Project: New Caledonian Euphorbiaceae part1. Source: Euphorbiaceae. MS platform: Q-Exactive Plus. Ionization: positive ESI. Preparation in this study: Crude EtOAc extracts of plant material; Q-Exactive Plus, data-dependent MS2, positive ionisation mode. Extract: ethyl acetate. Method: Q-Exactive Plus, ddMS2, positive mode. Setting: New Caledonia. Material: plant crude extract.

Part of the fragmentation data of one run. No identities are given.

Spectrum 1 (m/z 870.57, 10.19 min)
{"mz": [459.2173, 460.2246, 461.2336, 491.2466, 492.2522, 505.2202, 519.2385, 520.2428, 531.2386, 532.2463, 533.2546, 534.2571, 560.2411, 565.2823, 577.2444, 591.2597, 592.2678, 593.2756],
 "intensity": [15, 6, 3, 2, 4, 3, 8, 3, 4, 4, 100, 2, 2, 2, 2, 3, 35, 98]}

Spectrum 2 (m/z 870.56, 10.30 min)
{"mz": [459.2172, 460.2239, 461.2330, 491.2459, 492.2520, 505.2183, 519.2385, 520.2432, 531.2394, 532.2453, 533.2547, 534.2581, 560.2396, 565.2809, 577.2452, 591.2589, 592.2676, 593.2756],
 "intensity": [15, 6, 3, 2, 4, 2, 8, 2, 4, 4, 100, 2, 3, 2, 3, 3, 36, 69]}

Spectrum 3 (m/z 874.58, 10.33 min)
{"mz": [459.2208, 460.2216, 461.2270, 462.2354, 493.2564, 494.2569, 520.2418, 521.2457, 533.2551, 534.2587, 535.2620, 536.2650, 566.2937, 592.2691, 593.2740, 594.2785, 595.2827, 596.2849],
 "intensity": [5, 15, 15, 8, 3, 3, 6, 7, 35, 100, 97, 20, 3, 6, 39, 82, 77, 15]}

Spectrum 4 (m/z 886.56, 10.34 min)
{"mz": [335.1617, 475.2099, 477.2294, 503.2524, 519.2471, 521.2626, 531.2405, 533.2501, 535.2333, 547.2347, 548.2387, 549.2502, 550.2547, 559.2365, 591.2609, 607.2538, 608.2614, 609.2685],
 "intensity": [14, 42, 18, 31, 18, 16, 53, 19, 27, 88, 61, 100, 25, 21, 38, 38, 74, 44]}

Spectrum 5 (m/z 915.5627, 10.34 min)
{"mz": [475.2109, 476.2193, 531.2396, 532.2438, 533.2582, 535.2369, 548.2409, 549.2502, 550.2533, 577.2449, 578.2463, 591.2607, 592.2662, 608.2629, 609.2711, 610.2753, 637.2655, 659.3605],
 "intensity": [11, 11, 52, 19, 10, 11, 11, 100, 23, 57, 13, 39, 14, 22, 62, 14, 22, 14]}

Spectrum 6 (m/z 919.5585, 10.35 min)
{"mz": [475.2132, 476.2179, 519.2446, 535.2332, 547.2339, 548.2426, 549.2512, 550.2562, 553.2401, 565.2515, 575.2285, 579.2585, 580.2662, 581.2413, 593.2448, 607.2559, 608.2639, 609.2667],
 "intensity": [35, 19, 22, 38, 40, 31, 75, 25, 16, 18, 17, 21, 18, 35, 16, 59, 100, 29]}

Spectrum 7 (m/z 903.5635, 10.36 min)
{"mz": [459.2182, 460.2234, 503.2485, 519.2408, 520.2460, 531.2403, 532.2443, 533.2580, 537.2552, 547.2340, 548.2344, 565.2440, 575.2256, 591.2623, 592.2704, 597.2714, 607.2546, 625.2654],
 "intensity": [42, 31, 40, 87, 31, 100, 31, 53, 42, 80, 28, 61, 32, 40, 63, 27, 32, 40]}

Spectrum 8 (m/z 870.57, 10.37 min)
{"mz": [459.2182, 460.2248, 461.2334, 491.2450, 492.2528, 505.2196, 519.2392, 520.2448, 531.2405, 532.2466, 533.2554, 534.2585, 560.2417, 565.2827, 577.2455, 591.2603, 592.2686, 593.2764],
 "intensity": [16, 7, 3, 2, 4, 2, 8, 2, 4, 5, 100, 2, 2, 2, 3, 2, 35, 61]}

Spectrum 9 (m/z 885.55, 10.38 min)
{"mz": [69.0705, 475.2066, 476.2188, 501.2325, 503.2409, 519.2428, 531.2419, 533.2620, 535.2315, 546.2256, 547.2340, 548.2388, 549.2505, 575.2296, 579.2560, 606.2548, 607.2539, 608.2616],
 "intensity": [9, 18, 7, 10, 8, 12, 8, 18, 19, 14, 100, 30, 42, 11, 7, 7, 37, 47]}

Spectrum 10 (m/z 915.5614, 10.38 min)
{"mz": [475.2112, 476.2171, 503.2505, 531.2393, 532.2430, 533.2534, 535.2325, 549.2498, 550.2532, 577.2448, 578.2481, 591.2603, 592.2645, 608.2633, 609.2698, 610.2742, 637.2650, 638.2686],
 "intensity": [15, 13, 12, 48, 35, 13, 13, 100, 56, 60, 32, 35, 28, 21, 64, 32, 20, 15]}

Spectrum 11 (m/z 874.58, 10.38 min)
{"mz": [459.2184, 460.2218, 461.2262, 462.2324, 463.2382, 493.2548, 519.2350, 520.2415, 521.2463, 533.2546, 534.2581, 535.2610, 536.2642, 592.2678, 593.2729, 594.2774, 595.2814, 596.2842],
 "intensity": [5, 16, 15, 9, 4, 5, 3, 6, 6, 35, 100, 94, 22, 6, 37, 80, 69, 16]}

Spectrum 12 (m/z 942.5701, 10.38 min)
{"mz": [459.2179, 460.2239, 475.2116, 519.2434, 520.2460, 531.2402, 532.2467, 533.2570, 535.2347, 547.2337, 579.2228, 591.2620, 592.2673, 593.2737, 608.2632, 659.3635, 685.3732, 686.3807],
 "intensity": [63, 40, 22, 65, 28, 74, 32, 83, 28, 30, 34, 40, 100, 24, 51, 31, 30, 25]}

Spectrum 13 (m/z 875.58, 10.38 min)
{"mz": [460.2215, 461.2259, 462.2310, 463.2373, 493.2550, 520.2426, 521.2471, 522.2487, 533.2546, 534.2580, 535.2611, 536.2640, 537.2674, 593.2725, 594.2767, 595.2805, 596.2844, 597.2889],
 "intensity": [13, 16, 13, 4, 4, 4, 5, 4, 19, 63, 100, 71, 13, 18, 53, 80, 54, 12]}

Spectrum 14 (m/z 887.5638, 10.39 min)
{"mz": [475.2106, 476.2154, 477.2259, 519.2454, 531.2391, 533.2484, 535.2330, 536.2373, 547.2339, 548.2387, 549.2491, 550.2537, 577.2433, 591.2601, 593.2385, 607.2528, 608.2620, 609.2675],
 "intensity": [30, 23, 18, 12, 32, 16, 42, 27, 23, 39, 100, 42, 13, 17, 12, 17, 60, 50]}

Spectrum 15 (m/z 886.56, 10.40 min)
{"mz": [475.2097, 476.2140, 477.2291, 519.2450, 531.2392, 533.2623, 535.2327, 536.2391, 547.2341, 548.2386, 549.2497, 550.2537, 575.2278, 591.2640, 593.2366, 607.2543, 608.2625, 609.2686],
 "intensity": [32, 17, 15, 16, 25, 24, 42, 12, 72, 50, 100, 20, 14, 12, 13, 34, 83, 32]}

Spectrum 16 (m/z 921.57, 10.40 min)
{"mz": [475.2126, 476.2149, 477.2248, 535.2338, 536.2395, 537.2439, 548.2390, 549.2478, 550.2531, 551.2595, 576.2372, 580.2682, 581.2387, 582.2422, 607.2598, 608.2608, 609.2650, 610.2690],
 "intensity": [25, 39, 29, 35, 40, 27, 53, 67, 90, 29, 24, 21, 26, 25, 25, 100, 100, 30]}

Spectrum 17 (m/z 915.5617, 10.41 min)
{"mz": [459.2172, 475.2101, 476.2195, 503.2484, 531.2393, 532.2432, 535.2331, 548.2402, 549.2498, 550.2531, 577.2444, 578.2470, 591.2602, 592.2645, 608.2631, 609.2703, 610.2748, 637.2650],
 "intensity": [10, 11, 10, 10, 47, 15, 11, 10, 100, 25, 62, 17, 39, 14, 23, 59, 15, 21]}

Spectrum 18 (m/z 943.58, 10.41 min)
{"mz": [459.2179, 460.2243, 475.2113, 519.2430, 520.2459, 531.2399, 532.2440, 533.2562, 534.2625, 535.2313, 547.2372, 548.2331, 579.2217, 591.2617, 592.2682, 593.2736, 608.2603, 609.2670],
 "intensity": [68, 59, 32, 72, 55, 89, 62, 92, 43, 31, 27, 29, 37, 40, 100, 63, 51, 29]}

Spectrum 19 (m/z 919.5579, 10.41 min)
{"mz": [475.2119, 476.2175, 519.2372, 535.2318, 536.2386, 547.2333, 548.2418, 549.2504, 550.2548, 565.2459, 575.2288, 579.2640, 580.2615, 581.2399, 593.2398, 607.2555, 608.2628, 609.2668],
 "intensity": [35, 17, 17, 36, 14, 33, 24, 72, 18, 15, 13, 19, 11, 25, 15, 50, 100, 20]}

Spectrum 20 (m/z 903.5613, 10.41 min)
{"mz": [459.2184, 460.2246, 492.2492, 519.2409, 520.2454, 531.2394, 532.2444, 533.2573, 537.2538, 547.2324, 565.2455, 581.2398, 582.2440, 591.2623, 592.2682, 593.2551, 597.2719, 625.2656],
 "intensity": [63, 50, 21, 92, 39, 93, 35, 86, 40, 34, 49, 23, 22, 48, 100, 37, 44, 50]}

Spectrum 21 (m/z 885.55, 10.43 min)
{"mz": [69.0705, 475.2081, 477.2279, 501.2348, 503.2437, 519.2438, 531.2419, 533.2595, 535.2302, 546.2266, 547.2339, 548.2387, 549.2505, 575.2278, 593.2388, 606.2709, 607.2573, 608.2618],
 "intensity": [8, 21, 10, 11, 8, 16, 9, 31, 23, 14, 100, 29, 55, 13, 8, 9, 40, 55]}

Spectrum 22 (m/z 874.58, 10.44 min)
{"mz": [459.2187, 460.2214, 461.2262, 462.2328, 463.2388, 492.2502, 493.2535, 520.2408, 521.2446, 533.2546, 534.2579, 535.2609, 536.2640, 592.2679, 593.2726, 594.2772, 595.2815, 596.2843],
 "intensity": [6, 16, 18, 9, 4, 3, 5, 6, 6, 34, 100, 94, 21, 7, 37, 80, 66, 16]}

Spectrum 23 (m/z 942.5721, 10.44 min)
{"mz": [459.2182, 460.2249, 475.2098, 492.2548, 519.2411, 520.2457, 531.2397, 532.2448, 533.2565, 534.2601, 535.2344, 547.2333, 549.2498, 579.2217, 591.2613, 592.2684, 593.2725, 608.2631],
 "intensity": [65, 40, 22, 23, 72, 31, 96, 32, 84, 21, 25, 27, 24, 35, 41, 100, 22, 52]}

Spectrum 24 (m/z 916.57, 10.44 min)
{"mz": [475.2090, 476.2188, 503.2491, 531.2396, 532.2432, 533.2545, 535.2331, 549.2496, 550.2531, 577.2445, 578.2482, 591.2598, 592.2649, 608.2630, 609.2698, 610.2736, 637.2651, 638.2679],
 "intensity": [12, 12, 10, 42, 30, 16, 12, 100, 51, 54, 32, 32, 25, 20, 60, 32, 19, 12]}

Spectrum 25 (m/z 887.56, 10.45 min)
{"mz": [475.2115, 476.2151, 477.2264, 531.2390, 532.2449, 533.2606, 534.2477, 535.2328, 536.2370, 547.2343, 548.2382, 549.2491, 550.2535, 577.2438, 591.2603, 607.2551, 608.2615, 609.2674],
 "intensity": [29, 22, 19, 26, 13, 19, 13, 38, 22, 25, 40, 100, 45, 14, 18, 15, 63, 57]}

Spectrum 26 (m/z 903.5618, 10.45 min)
{"mz": [459.2184, 460.2230, 492.2598, 519.2404, 520.2454, 531.2394, 532.2441, 533.2549, 534.2598, 537.2513, 565.2443, 582.2463, 591.2621, 592.2676, 593.2690, 597.2691, 625.2650, 626.2682],
 "intensity": [67, 57, 26, 76, 59, 86, 65, 100, 55, 43, 43, 26, 44, 96, 58, 37, 38, 27]}

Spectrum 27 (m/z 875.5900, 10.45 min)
{"mz": [460.2209, 461.2251, 462.2307, 463.2367, 493.2514, 494.2589, 521.2449, 522.2480, 533.2548, 534.2579, 535.2611, 536.2640, 537.2673, 593.2728, 594.2766, 595.2806, 596.2842, 597.2879],
 "intensity": [11, 17, 13, 6, 4, 4, 6, 4, 17, 59, 100, 64, 9, 16, 51, 74, 50, 10]}

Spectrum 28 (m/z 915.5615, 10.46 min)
{"mz": [459.2176, 475.2116, 476.2200, 531.2402, 532.2441, 533.2577, 535.2347, 548.2430, 549.2509, 550.2545, 577.2457, 578.2491, 591.2610, 592.2670, 608.2643, 609.2715, 610.2750, 637.2670],
 "intensity": [7, 12, 10, 41, 12, 9, 11, 12, 100, 24, 60, 14, 28, 13, 22, 56, 12, 22]}

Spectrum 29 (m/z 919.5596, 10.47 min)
{"mz": [475.2130, 476.2151, 491.2480, 503.2520, 518.2340, 519.2747, 535.2366, 547.2350, 548.2418, 549.2513, 550.2541, 563.2700, 575.2291, 579.2650, 581.2397, 607.2565, 608.2638, 609.2697],
 "intensity": [51, 24, 57, 22, 24, 20, 48, 44, 22, 94, 22, 35, 21, 23, 31, 59, 100, 30]}

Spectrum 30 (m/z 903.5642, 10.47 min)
{"mz": [459.2186, 460.2252, 492.2574, 505.2248, 519.2416, 520.2457, 531.2406, 532.2458, 533.2570, 534.2624, 537.2560, 547.2344, 565.2458, 591.2621, 592.2695, 593.2584, 597.2725, 625.2668],
 "intensity": [66, 47, 27, 27, 83, 37, 100, 40, 92, 23, 34, 26, 42, 56, 95, 45, 32, 48]}

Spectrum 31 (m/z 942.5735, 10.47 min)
{"mz": [459.2187, 460.2246, 475.2119, 519.2430, 520.2462, 531.2405, 532.2461, 533.2567, 534.2642, 535.2344, 547.2355, 549.2513, 579.2216, 591.2646, 592.2689, 593.2743, 608.2651, 609.2688],
 "intensity": [64, 52, 24, 65, 41, 74, 48, 77, 38, 22, 28, 23, 29, 26, 100, 49, 41, 30]}

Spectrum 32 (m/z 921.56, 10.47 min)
{"mz": [475.2139, 476.2151, 477.2146, 491.2455, 492.2523, 519.2305, 535.2249, 536.2383, 537.2391, 547.2339, 548.2420, 549.2521, 550.2552, 564.2746, 607.2537, 608.2614, 609.2670, 610.2719],
 "intensity": [31, 48, 28, 33, 40, 26, 35, 39, 28, 27, 47, 71, 89, 39, 26, 92, 100, 37]}

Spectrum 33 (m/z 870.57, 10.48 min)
{"mz": [459.2173, 460.2238, 461.2321, 491.2445, 492.2518, 505.2190, 519.2383, 520.2441, 531.2392, 532.2453, 533.2545, 534.2571, 560.2414, 565.2808, 577.2441, 591.2589, 592.2675, 593.2754],
 "intensity": [16, 7, 3, 2, 4, 2, 8, 3, 5, 5, 100, 2, 2, 2, 3, 2, 35, 60]}

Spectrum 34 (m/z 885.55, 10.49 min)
{"mz": [69.0705, 475.2078, 477.2251, 501.2314, 519.2413, 531.2402, 533.2584, 534.2625, 535.2277, 546.2249, 547.2336, 548.2384, 549.2498, 575.2277, 579.2517, 606.2822, 607.2676, 608.2617],
 "intensity": [8, 21, 8, 11, 15, 10, 43, 11, 19, 11, 100, 29, 47, 12, 9, 12, 43, 50]}

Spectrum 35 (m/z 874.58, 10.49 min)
{"mz": [459.2172, 460.2213, 461.2253, 462.2328, 492.2470, 493.2542, 520.2421, 521.2452, 522.2505, 533.2543, 534.2575, 535.2607, 536.2637, 592.2676, 593.2720, 594.2768, 595.2809, 596.2836],
 "intensity": [6, 17, 18, 8, 3, 5, 6, 6, 3, 36, 100, 100, 21, 6, 39, 84, 69, 17]}

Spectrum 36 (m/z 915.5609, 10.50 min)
{"mz": [475.2100, 476.2166, 503.2477, 531.2394, 532.2422, 535.2340, 548.2393, 549.2496, 550.2534, 577.2449, 578.2479, 591.2598, 592.2643, 608.2622, 609.2697, 610.2737, 637.2646, 638.2686],
 "intensity": [16, 13, 11, 35, 19, 13, 11, 100, 55, 57, 36, 25, 17, 21, 64, 36, 23, 17]}

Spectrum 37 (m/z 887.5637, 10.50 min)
{"mz": [475.2110, 476.2165, 477.2267, 531.2394, 533.2588, 534.2635, 535.2324, 536.2356, 547.2328, 548.2379, 549.2493, 550.2540, 591.2612, 592.2669, 593.2776, 607.2543, 608.2612, 609.2678],
 "intensity": [26, 18, 15, 31, 35, 17, 32, 21, 22, 35, 100, 39, 19, 13, 26, 13, 55, 53]}

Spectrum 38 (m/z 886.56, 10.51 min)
{"mz": [475.2102, 476.2155, 477.2267, 503.2534, 519.2434, 531.2413, 533.2587, 534.2626, 535.2310, 547.2333, 548.2389, 549.2499, 550.2564, 591.2619, 593.2733, 607.2653, 608.2630, 609.2692],
 "intensity": [39, 18, 17, 15, 19, 30, 56, 20, 37, 72, 48, 100, 16, 16, 16, 39, 83, 37]}

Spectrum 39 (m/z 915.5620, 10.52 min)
{"mz": [69.0705, 475.2119, 476.2207, 531.2397, 532.2436, 535.2324, 548.2412, 549.2503, 550.2540, 577.2450, 578.2491, 591.2598, 592.2649, 608.2639, 609.2708, 610.2741, 637.2658, 659.3607],
 "intensity": [7, 12, 10, 29, 8, 11, 12, 100, 24, 60, 13, 24, 11, 26, 62, 11, 24, 7]}

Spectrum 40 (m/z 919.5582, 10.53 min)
{"mz": [475.2132, 476.2135, 491.2477, 503.2484, 518.2336, 519.2401, 531.2408, 535.2374, 547.2358, 548.2416, 549.2515, 550.2578, 563.2702, 579.2610, 581.2393, 607.2571, 608.2640, 609.2690],
 "intensity": [50, 24, 39, 40, 36, 37, 21, 43, 40, 26, 80, 23, 38, 29, 35, 65, 100, 29]}

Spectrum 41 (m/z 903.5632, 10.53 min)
{"mz": [459.2170, 460.2253, 519.2408, 520.2478, 531.2410, 532.2433, 533.2625, 537.2540, 547.2352, 548.2383, 565.2450, 575.2290, 591.2622, 592.2687, 593.2506, 607.2556, 608.2593, 625.2668],
 "intensity": [33, 31, 75, 32, 81, 32, 43, 37, 100, 27, 51, 36, 39, 55, 22, 37, 21, 40]}

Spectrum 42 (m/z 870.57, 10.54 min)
{"mz": [459.2185, 460.2251, 461.2332, 491.2455, 492.2530, 505.2196, 519.2394, 520.2452, 531.2405, 532.2466, 533.2557, 534.2587, 560.2416, 565.2824, 577.2453, 591.2606, 592.2690, 593.2768],
 "intensity": [15, 6, 3, 2, 4, 2, 7, 2, 4, 4, 100, 2, 2, 2, 3, 3, 35, 62]}

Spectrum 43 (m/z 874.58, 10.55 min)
{"mz": [69.0696, 459.2183, 460.2221, 461.2263, 462.2332, 463.2383, 493.2533, 520.2423, 521.2446, 533.2550, 534.2583, 535.2615, 536.2646, 592.2709, 593.2733, 594.2779, 595.2822, 596.2843],
 "intensity": [3, 7, 16, 15, 8, 3, 4, 5, 7, 35, 100, 97, 20, 7, 38, 82, 69, 17]}

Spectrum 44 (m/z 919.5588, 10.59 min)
{"mz": [420.2308, 475.2103, 477.2645, 491.2451, 503.2458, 504.2511, 518.2313, 519.2347, 519.2765, 521.2115, 531.2397, 535.2371, 536.2347, 549.2501, 554.2512, 563.2681, 591.2627, 651.2839],
 "intensity": [23, 39, 24, 60, 62, 29, 100, 22, 21, 19, 35, 48, 20, 28, 21, 47, 20, 26]}

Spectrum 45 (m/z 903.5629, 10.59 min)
{"mz": [459.2170, 460.2268, 501.2281, 503.2491, 519.2403, 531.2399, 532.2441, 547.2331, 548.2354, 559.2338, 565.2655, 575.2272, 591.2595, 607.2557, 608.2608, 609.2640, 624.2916, 625.2952],
 "intensity": [14, 25, 17, 16, 34, 49, 20, 100, 35, 15, 22, 28, 19, 27, 27, 28, 22, 31]}

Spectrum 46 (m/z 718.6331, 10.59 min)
{"mz": [65.9142, 69.0704, 81.0705, 97.1011, 107.0859, 109.1018, 165.0920, 194.8845, 359.9166, 585.6546, 676.6049, 718.6370],
 "intensity": [4, 5, 6, 5, 6, 7, 6, 5, 5, 5, 5, 100]}

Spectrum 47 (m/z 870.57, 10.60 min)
{"mz": [459.2182, 460.2251, 461.2330, 491.2460, 492.2528, 505.2189, 519.2394, 520.2449, 531.2401, 532.2468, 533.2555, 534.2601, 560.2410, 565.2838, 577.2451, 591.2599, 592.2686, 593.2765],
 "intensity": [15, 6, 3, 2, 4, 2, 8, 2, 5, 5, 100, 2, 2, 2, 2, 3, 36, 62]}

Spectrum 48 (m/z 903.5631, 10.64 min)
{"mz": [459.2171, 460.2252, 461.2309, 473.2346, 492.2523, 493.2558, 505.2208, 515.2449, 519.2389, 520.2448, 533.2551, 547.2748, 575.2679, 593.2752, 606.2830, 635.2864, 825.5310, 826.5345],
 "intensity": [26, 100, 35, 17, 66, 17, 32, 13, 61, 33, 21, 21, 13, 16, 13, 22, 34, 16]}

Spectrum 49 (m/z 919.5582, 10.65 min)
{"mz": [460.2242, 476.2603, 477.2692, 485.2334, 503.2445, 504.2500, 513.2282, 515.2444, 516.2501, 531.2391, 532.2424, 541.2233, 559.2339, 560.2368, 591.2599, 592.2634, 627.2601, 659.2867],
 "intensity": [7, 17, 7, 19, 29, 22, 17, 31, 8, 100, 22, 8, 51, 12, 40, 11, 7, 10]}

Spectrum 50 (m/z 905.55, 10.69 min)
{"mz": [69.0704, 460.2242, 461.2286, 462.2330, 492.2530, 493.2556, 505.2229, 506.2256, 519.2394, 520.2435, 523.2333, 539.2286, 540.2366, 541.2405, 549.2109, 567.2230, 568.2238, 609.2327],
 "intensity": [12, 27, 38, 15, 15, 19, 70, 25, 12, 24, 34, 53, 100, 20, 24, 40, 14, 13]}

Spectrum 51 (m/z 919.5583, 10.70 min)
{"mz": [459.2151, 476.2597, 477.2660, 485.2341, 503.2442, 504.2503, 513.2292, 515.2449, 531.2396, 532.2432, 541.2254, 545.2548, 559.2339, 560.2372, 591.2603, 592.2646, 599.2636, 659.2855],
 "intensity": [7, 22, 9, 19, 46, 25, 15, 28, 100, 28, 8, 6, 49, 12, 53, 13, 6, 9]}

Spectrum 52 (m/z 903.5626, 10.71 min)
{"mz": [459.2182, 460.2255, 461.2299, 473.2337, 492.2521, 503.2451, 505.2227, 515.2461, 519.2386, 520.2452, 531.2407, 533.2550, 547.2746, 565.2856, 593.2736, 625.3035, 635.2876, 825.5350],
 "intensity": [22, 100, 31, 16, 63, 20, 43, 18, 58, 24, 37, 18, 20, 24, 15, 33, 18, 18]}

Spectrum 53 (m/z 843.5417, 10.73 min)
{"mz": [69.0703, 81.0702, 83.0859, 97.1017, 475.2505, 477.2627, 491.2054, 492.2112, 493.2590, 501.2274, 503.2437, 504.2475, 505.2204, 521.2543, 522.2556, 537.2497, 565.2443, 566.2487],
 "intensity": [3, 2, 2, 2, 3, 4, 8, 5, 3, 2, 100, 22, 2, 32, 8, 6, 32, 9]}

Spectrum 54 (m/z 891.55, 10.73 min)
{"mz": [69.0703, 487.2125, 488.2175, 505.2207, 506.2274, 517.2216, 518.2258, 533.2180, 534.2209, 535.2242, 551.2278, 552.2330, 561.2131, 562.2155, 563.2187, 593.2380, 594.2427, 595.2444],
 "intensity": [6, 11, 15, 9, 16, 11, 16, 59, 100, 30, 8, 8, 13, 24, 7, 8, 16, 6]}

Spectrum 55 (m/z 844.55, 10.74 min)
{"mz": [69.0704, 475.2473, 477.2658, 488.2200, 491.2085, 492.2122, 493.2661, 503.2442, 504.2475, 505.2497, 521.2547, 522.2594, 523.2598, 537.2519, 538.2512, 565.2452, 566.2480, 567.2490],
 "intensity": [4, 3, 5, 3, 7, 10, 2, 100, 61, 8, 29, 20, 3, 5, 3, 31, 23, 3]}

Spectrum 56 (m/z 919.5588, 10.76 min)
{"mz": [311.2946, 476.2607, 477.2608, 485.2364, 503.2450, 504.2502, 513.2278, 515.2453, 518.2283, 531.2401, 532.2426, 541.2230, 545.2520, 559.2337, 560.2370, 591.2602, 592.2632, 659.2820],
 "intensity": [11, 29, 10, 24, 67, 28, 13, 24, 11, 100, 24, 12, 9, 47, 15, 62, 21, 12]}

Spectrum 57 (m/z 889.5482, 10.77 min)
{"mz": [461.1948, 487.2132, 489.2341, 505.2233, 506.2294, 515.2084, 517.2238, 523.2373, 533.2189, 534.2213, 543.2025, 550.2178, 551.2281, 561.2137, 562.2164, 593.2394, 594.2419, 611.2509],
 "intensity": [4, 14, 4, 18, 5, 4, 17, 5, 100, 22, 5, 4, 8, 22, 5, 16, 5, 5]}

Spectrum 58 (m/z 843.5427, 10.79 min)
{"mz": [69.0705, 420.2319, 475.2495, 477.2664, 491.2069, 492.2130, 493.2688, 501.2282, 502.2329, 503.2444, 504.2476, 505.2224, 521.2551, 522.2580, 537.2507, 538.2524, 565.2449, 566.2476],
 "intensity": [2, 2, 2, 5, 9, 5, 2, 3, 2, 100, 24, 2, 30, 7, 6, 1, 33, 9]}

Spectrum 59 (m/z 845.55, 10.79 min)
{"mz": [69.0705, 477.2635, 478.2738, 491.2039, 492.2094, 493.2099, 503.2443, 504.2476, 505.2513, 506.2513, 521.2556, 522.2585, 523.2617, 537.2537, 538.2540, 565.2451, 566.2480, 567.2505],
 "intensity": [3, 3, 4, 4, 8, 5, 54, 100, 30, 3, 16, 29, 9, 3, 6, 16, 35, 10]}

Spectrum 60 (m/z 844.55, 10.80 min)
{"mz": [69.0704, 420.2282, 477.2668, 478.2731, 491.2068, 492.2119, 493.2721, 503.2444, 504.2478, 505.2518, 521.2551, 522.2587, 523.2648, 537.2507, 538.2522, 565.2450, 566.2479, 567.2507],
 "intensity": [3, 2, 5, 2, 8, 9, 4, 100, 65, 7, 30, 18, 3, 5, 4, 33, 22, 3]}
